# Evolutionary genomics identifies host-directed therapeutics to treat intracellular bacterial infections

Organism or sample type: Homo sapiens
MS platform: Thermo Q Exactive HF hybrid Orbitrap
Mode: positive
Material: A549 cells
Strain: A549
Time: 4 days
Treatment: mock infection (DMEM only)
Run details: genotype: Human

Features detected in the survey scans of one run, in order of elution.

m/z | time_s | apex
146.027 | 262 | 1.8e6
83.060 | 262 | 1.6e6
84.081 | 262 | 1.0e6
196.161 | 263 | 2.3e5
216.906 | 265 | 9.6e5
61.040 | 265 | 1.0e6
152.071 | 265 | 6.3e5
259.930 | 265 | 4.0e5
235.111 | 265 | 3.8e5
104.107 | 265 | 3.3e5
74.085 | 265 | 2.7e5
75.093 | 265 | 2.3e5
257.932 | 266 | 3.0e5
84.081 | 267 | 1.2e6
74.099 | 268 | 5.1e5
172.097 | 268 | 2.5e5
182.982 | 269 | 3.2e5
786.600 | 270 | 3.2e5
201.123 | 270 | 2.4e5
760.584 | 270 | 2.1e6
758.569 | 270 | 5.8e5
98.512 | 270 | 9.4e5
77.039 | 270 | 3.4e5
141.066 | 271 | 2.3e5
762.591 | 271 | 2.5e5
74.109 | 271 | 2.4e5
84.081 | 272 | 1.6e6
149.023 | 272 | 3.2e5
214.074 | 272 | 2.3e5
144.982 | 272 | 2.9e6
732.553 | 272 | 2.3e6
83.060 | 272 | 1.5e6
97.076 | 272 | 1.3e6
61.040 | 272 | 9.4e5
718.574 | 272 | 3.8e5
746.605 | 272 | 3.4e5
355.063 | 272 | 2.4e5
74.108 | 272 | 2.4e5
100.076 | 273 | 2.3e6
130.086 | 273 | 3.0e5
734.568 | 274 | 7.9e5
720.589 | 274 | 2.4e5
333.148 | 275 | 2.6e5
75.093 | 275 | 2.7e5
720.553 | 275 | 2.2e5
83.060 | 275 | 1.8e6
217.155 | 276 | 1.4e6
706.538 | 276 | 7.0e5
122.096 | 276 | 5.3e5
169.977 | 276 | 3.7e5
114.128 | 276 | 3.4e5
77.039 | 276 | 3.2e5
233.059 | 276 | 2.5e6
138.995 | 276 | 2.5e6
114.091 | 276 | 1.2e6
343.295 | 276 | 8.7e5
183.989 | 277 | 1.1e6
100.076 | 278 | 2.3e6
180.990 | 278 | 1.5e6
221.095 | 278 | 1.5e6
328.915 | 278 | 8.1e5
130.159 | 278 | 7.5e5
224.012 | 278 | 6.9e5
182.981 | 278 | 3.8e5
213.983 | 278 | 3.0e5
247.165 | 278 | 3.0e5
330.915 | 278 | 2.5e5
143.118 | 278 | 2.5e5
83.060 | 279 | 2.1e6
132.102 | 279 | 1.4e6
287.888 | 279 | 4.8e5
214.074 | 280 | 2.5e5
139.988 | 281 | 1.1e6
302.207 | 281 | 5.1e5
227.011 | 281 | 2.7e5
229.155 | 281 | 2.6e5
196.180 | 281 | 2.4e5
88.112 | 281 | 7.9e5
113.964 | 282 | 1.4e6
214.101 | 282 | 5.7e5
214.101 | 282 | 5.2e5
214.105 | 282 | 2.6e5
199.975 | 282 | 2.6e5
132.065 | 282 | 2.4e5
189.073 | 282 | 2.9e5
140.996 | 282 | 4.2e5
274.274 | 283 | 3.6e5
97.076 | 284 | 1.4e6
114.091 | 284 | 1.3e6
192.159 | 284 | 1.3e6
214.085 | 285 | 9.5e5
232.210 | 285 | 3.0e5
83.060 | 285 | 2.7e6
117.085 | 285 | 1.4e6
61.040 | 285 | 1.1e6
135.102 | 285 | 9.4e5
98.512 | 285 | 1.4e6
113.964 | 285 | 1.3e6
137.039 | 285 | 1.1e6
97.969 | 285 | 1.0e6
137.035 | 285 | 4.0e5
182.104 | 286 | 2.1e6
316.223 | 286 | 3.0e5
219.174 | 286 | 2.4e5
236.150 | 286 | 1.1e6
210.135 | 286 | 2.3e5
214.080 | 287 | 6.3e5
339.177 | 287 | 6.1e5
123.055 | 288 | 2.2e6
60.045 | 288 | 1.3e6
166.086 | 288 | 7.3e5
180.159 | 288 | 3.6e5
100.076 | 289 | 2.3e6
114.061 | 289 | 2.6e5
154.990 | 289 | 1.1e6
113.964 | 290 | 1.3e6
89.507 | 290 | 3.5e5
137.065 | 290 | 2.7e5
137.076 | 290 | 4.1e5
221.095 | 291 | 4.8e5
216.095 | 291 | 4.8e5
77.039 | 291 | 4.3e5
203.048 | 291 | 1.8e6
137.040 | 291 | 1.0e6
214.077 | 291 | 6.4e5
214.074 | 292 | 3.0e5
98.512 | 292 | 1.5e6
214.101 | 292 | 5.0e5
100.076 | 293 | 2.2e6
89.507 | 293 | 2.4e5
60.057 | 293 | 2.4e5
214.105 | 293 | 2.4e5
300.192 | 293 | 1.7e6
181.988 | 294 | 1.3e6
318.300 | 294 | 7.7e5
230.144 | 294 | 6.5e5
115.063 | 294 | 5.4e5
172.119 | 294 | 3.0e5
251.185 | 294 | 2.6e5
250.105 | 294 | 1.9e6
253.123 | 294 | 1.5e6
80.049 | 294 | 1.0e6
701.559 | 294 | 7.3e5
60.064 | 294 | 6.6e5
227.125 | 294 | 4.9e5
222.990 | 294 | 4.6e5
99.092 | 294 | 3.6e5
210.058 | 294 | 3.1e5
334.222 | 295 | 1.2e6
116.143 | 295 | 6.0e5
270.119 | 295 | 5.6e5
118.082 | 295 | 3.2e5
315.264 | 295 | 2.8e5
114.091 | 295 | 1.2e6
277.997 | 295 | 7.7e5
137.075 | 295 | 4.6e5
102.091 | 295 | 4.0e5
137.030 | 295 | 2.3e5
100.076 | 296 | 2.4e6
89.507 | 296 | 5.2e5
60.081 | 296 | 4.9e5
119.035 | 296 | 3.3e5
198.176 | 296 | 2.9e5
78.173 | 296 | 2.4e5
83.060 | 296 | 2.7e6
236.970 | 296 | 1.3e6
95.049 | 296 | 3.6e5
110.020 | 297 | 2.5e6
138.043 | 297 | 2.3e6
273.084 | 297 | 2.3e6
325.162 | 297 | 1.5e6
247.165 | 297 | 1.5e6
240.109 | 297 | 8.6e5
200.103 | 297 | 5.7e5
125.107 | 297 | 5.2e5
345.001 | 297 | 4.9e5
383.203 | 297 | 2.9e5
216.113 | 297 | 2.7e5
295.066 | 297 | 1.8e6
268.090 | 297 | 6.0e5
689.559 | 297 | 5.5e5
105.074 | 297 | 3.5e5
214.080 | 298 | 6.8e5
175.002 | 298 | 1.7e6
458.061 | 298 | 4.5e5
195.099 | 298 | 3.8e5
113.034 | 298 | 2.9e5
60.057 | 298 | 2.4e5
181.083 | 298 | 2.3e5
260.185 | 299 | 5.0e5
288.191 | 299 | 4.1e5
73.065 | 299 | 2.3e5
88.112 | 299 | 1.1e6
106.086 | 299 | 3.5e5
675.543 | 299 | 1.3e6
269.101 | 299 | 1.2e6
114.091 | 299 | 1.2e6
132.102 | 299 | 1.2e6
67.025 | 299 | 1.0e6
67.026 | 299 | 7.5e5
